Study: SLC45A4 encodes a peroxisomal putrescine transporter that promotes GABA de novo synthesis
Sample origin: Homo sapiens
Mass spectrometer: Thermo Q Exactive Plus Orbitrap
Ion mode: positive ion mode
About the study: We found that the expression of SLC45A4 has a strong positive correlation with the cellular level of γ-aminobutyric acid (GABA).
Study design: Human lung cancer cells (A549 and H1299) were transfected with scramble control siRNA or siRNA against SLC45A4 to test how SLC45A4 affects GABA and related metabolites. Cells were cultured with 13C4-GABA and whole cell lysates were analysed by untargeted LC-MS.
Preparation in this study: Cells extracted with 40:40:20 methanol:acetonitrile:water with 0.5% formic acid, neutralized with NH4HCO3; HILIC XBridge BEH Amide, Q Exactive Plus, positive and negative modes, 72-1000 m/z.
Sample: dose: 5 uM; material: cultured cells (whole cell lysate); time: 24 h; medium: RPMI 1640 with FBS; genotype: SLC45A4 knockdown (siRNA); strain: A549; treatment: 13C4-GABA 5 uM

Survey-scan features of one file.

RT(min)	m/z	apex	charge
6.88	85.077	6.3e4	-
6.88	296.023	4.6e4	-
6.88	253.080	4.3e4	-
6.88	193.983	4.3e4	-
6.88	215.223	3.8e4	-
6.88	623.089	3.7e4	-
6.88	302.196	3.6e4	-
6.88	111.055	3.2e4	-
6.89	295.085	1.5e5	-
6.89	130.123	1.2e5	-
6.89	126.022	1.1e5	-
6.89	133.069	8.7e4	-
6.89	178.035	3.7e4	-
6.89	136.104	2.4e5	-
6.89	419.274	1.4e5	-
6.89	397.104	1.0e5	-
6.89	339.074	7.9e4	-
6.89	177.067	7.1e4	-
6.89	201.047	7.0e4	-
6.89	479.107	5.8e4	-
6.89	156.077	3.3e4	-
6.90	115.131	1.3e5	-
6.90	147.162	5.7e4	-
6.90	444.379	5.4e4	-
6.90	255.047	4.0e4	-
6.90	143.118	3.6e4	-
6.90	331.078	2.8e5	-
6.90	315.101	1.7e5	-
6.90	275.048	1.5e5	-
6.90	413.081	1.2e5	-
6.90	232.657	7.3e4	-
6.90	371.197	6.3e4	-
6.90	309.096	5.3e4	-
6.90	282.053	5.1e4	-
6.90	112.023	5.0e4	-
6.90	453.073	3.9e4	-
6.90	273.188	3.8e4	-
6.90	431.152	3.7e4	-
6.90	166.107	3.4e4	-
6.91	167.657	1.2e5	-
6.91	255.019	4.6e4	-
6.91	456.294	5.7e4	-
6.91	158.096	4.5e4	-
6.91	274.170	3.6e4	-
6.91	222.112	3.4e4	-
6.91	203.995	3.4e4	-
6.92	129.139	2.4e5	-
6.92	240.076	2.3e5	-
6.92	290.102	1.0e5	-
6.92	252.044	5.5e4	-
6.92	213.013	5.0e4	-
6.92	268.120	4.7e4	-
6.92	322.197	4.2e4	-
6.92	380.036	4.0e4	-
6.92	117.066	3.5e4	-
6.92	234.071	1.8e5	-
6.92	231.254	1.4e5	-
6.92	259.070	8.1e4	-
6.92	160.181	7.8e4	-
6.92	114.066	5.7e4	-
6.92	450.291	3.7e4	-
6.93	193.045	9.4e4	-
6.93	409.192	5.8e4	-
6.93	333.197	5.3e4	-
6.93	235.012	5.0e4	-
6.93	157.133	3.7e4	-
6.93	245.166	3.7e4	-
6.94	455.291	2.2e5	-
6.94	495.084	1.2e5	-
6.94	134.117	1.2e5	-
6.94	211.018	1.1e5	-
6.94	124.112	9.1e4	-
6.94	224.018	5.2e4	-
6.94	159.970	3.9e4	-
6.94	165.965	3.8e4	-
6.94	208.075	3.0e4	-
6.94	211.012	2.8e5	-
6.94	437.223	7.9e4	-
6.94	107.622	7.7e4	-
6.94	233.997	3.7e4	-
6.94	141.138	3.0e4	-
6.95	95.049	7.6e4	-
6.95	316.102	4.1e4	-
6.95	242.073	3.7e4	-
6.95	167.670	3.5e4	-
6.95	229.962	3.1e4	-
6.95	178.637	7.2e4	-
6.95	168.653	6.8e4	-
6.95	327.851	4.0e4	-
6.95	349.149	3.6e4	-
6.95	124.076	3.3e4	-
6.95	172.097	3.1e4	-
6.96	249.075	4.7e4	-
6.96	97.992	3.9e4	-
6.96	218.094	1.8e5	-
6.96	237.088	5.1e4	-
6.96	348.978	3.6e4	-
6.96	255.047	3.3e4	-
6.97	116.071	1.2e5	-
6.97	118.061	9.6e4	-
6.97	125.025	5.8e4	-
6.97	335.094	4.6e4	-
6.97	194.117	1.0e5	-
6.98	132.102	1.2e5	-
6.98	217.110	4.0e4	-
6.98	99.092	3.8e4	-
6.99	145.133	3.6e4	-
6.99	114.055	3.1e4	-
6.99	169.133	3.1e4	-
6.99	227.125	3.0e4	-
6.99	101.071	1.1e5	-
6.99	203.622	4.4e4	-
6.99	184.971	3.3e4	-
7.00	155.643	2.3e5	-
7.00	112.112	1.2e5	-
7.00	176.996	6.5e4	-
7.00	169.157	5.7e4	-
7.00	166.107	4.0e4	-
7.00	198.951	3.3e4	-
7.01	194.627	7.4e4	-
7.01	150.104	7.3e4	-
7.01	193.116	4.6e4	-
7.01	233.037	4.1e4	-
7.01	182.009	3.2e4	-
7.02	204.995	2.5e5	-
7.02	234.613	1.4e5	2
7.02	216.629	8.9e4	-
7.02	156.145	4.5e4	-
7.02	196.623	3.5e4	-
7.03	206.991	1.5e5	-
7.03	139.988	6.0e4	-
7.03	208.075	3.6e4	-
7.03	183.011	3.2e4	-
7.03	178.035	3.2e4	-
7.03	158.165	7.1e4	-
7.03	162.642	6.9e4	-
7.03	112.087	3.7e4	-
7.03	188.195	3.5e4	-
7.03	140.107	3.2e4	-
7.03	364.016	3.0e4	-
7.04	208.990	1.0e5	-
7.04	240.180	8.3e4	-
7.04	184.133	3.0e4	-
7.04	176.152	1.1e5	-
7.04	182.026	8.1e4	-
7.04	185.046	7.4e4	-
7.04	177.105	6.3e4	-
7.05	186.043	1.1e5	-
7.05	167.055	6.5e4	-
7.05	73.085	6.1e4	-
7.05	219.017	5.2e4	-
7.05	339.017	4.8e4	-
7.05	323.040	4.5e4	-
7.05	201.026	1.8e5	-
7.05	260.044	1.2e5	-
7.05	391.087	4.4e4	-
7.05	245.042	3.4e4	-
7.06	185.021	2.3e5	-
7.06	157.974	9.2e4	-
7.07	218.033	1.7e5	-
7.07	196.154	1.3e5	-
7.07	227.069	7.6e4	-
7.07	163.968	6.2e4	-
7.07	183.032	4.7e4	-
7.07	175.001	1.4e5	-
7.07	282.013	4.4e4	-
7.07	122.096	4.4e4	-
7.07	127.123	3.5e4	-
7.07	379.993	3.4e4	-
7.08	146.092	2.6e5	-
7.08	177.007	5.6e4	-
7.08	322.989	4.7e4	-
7.08	439.041	4.3e4	-
7.08	112.979	3.5e4	-
7.08	331.002	3.4e4	-
7.08	158.996	1.9e5	-
7.08	142.035	1.5e5	-
7.08	143.995	1.1e5	-
7.08	183.061	1.1e5	-
7.08	297.991	1.0e5	-
7.08	338.967	9.0e4	-
7.08	373.016	8.3e4	-
7.08	357.038	7.8e4	-
7.08	554.905	6.6e4	-
7.08	214.987	6.4e4	-
7.08	158.972	6.1e4	-
7.08	420.970	5.0e4	-
7.08	489.067	4.5e4	-
7.08	332.039	3.7e4	-
7.08	287.220	3.4e4	-
7.08	300.004	3.4e4	-
7.08	133.101	3.1e4	-
7.09	202.056	9.7e4	-
7.09	202.994	6.9e4	-
7.09	154.005	6.5e4	-
7.09	204.016	6.4e4	-
7.09	206.077	2.2e5	-
7.09	106.087	1.9e5	-
7.09	198.989	1.3e5	-
7.09	242.052	1.2e5	-
